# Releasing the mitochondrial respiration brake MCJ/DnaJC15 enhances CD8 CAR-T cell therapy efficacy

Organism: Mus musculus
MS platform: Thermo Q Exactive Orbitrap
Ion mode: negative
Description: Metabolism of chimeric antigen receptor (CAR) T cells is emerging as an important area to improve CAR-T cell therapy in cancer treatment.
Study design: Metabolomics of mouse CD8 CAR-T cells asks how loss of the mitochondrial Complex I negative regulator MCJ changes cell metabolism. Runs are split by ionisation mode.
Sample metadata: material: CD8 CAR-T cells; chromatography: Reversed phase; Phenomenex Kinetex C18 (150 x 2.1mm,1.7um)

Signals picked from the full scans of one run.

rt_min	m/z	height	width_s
2.09	501.271	1.0e5	6
2.09	179.108	1.0e5	8
2.09	790.560	9.3e4	4
2.09	173.082	8.5e4	4
2.09	253.181	7.7e4	3
2.09	66.010	7.7e4	2
2.10	212.075	2.4e5	3
2.10	778.503	1.7e5	12
2.10	391.234	1.3e5	17
2.10	792.576	1.2e5	8
2.10	431.265	9.2e4	7
2.10	191.108	3.4e5	4
2.10	259.137	2.0e5	3
2.10	455.267	1.3e5	11
2.10	478.294	1.1e5	7
2.10	773.534	9.3e4	6
2.10	201.113	8.0e4	3
2.10	486.380	7.6e4	2
2.10	700.528	7.0e4	3
2.11	395.244	5.2e5	3
2.11	375.278	1.8e5	3
2.11	445.187	1.6e5	3
2.11	93.001	8.9e4	2
2.11	883.554	8.0e4	3
2.11	313.072	7.8e4	2
2.11	135.043	7.5e4	4
2.11	287.223	5.6e5	3
2.11	589.469	2.2e5	10
2.11	844.607	1.9e5	13
2.11	819.595	1.9e5	11
2.11	914.576	1.8e5	14
2.11	237.150	1.7e5	6
2.11	471.263	1.7e5	14
2.11	251.165	1.4e5	7
2.11	819.538	1.2e5	7
2.11	418.271	9.4e4	4
2.11	772.514	8.9e4	5
2.11	387.275	7.5e4	2
2.11	392.292	7.5e4	2
2.11	369.228	7.4e4	3
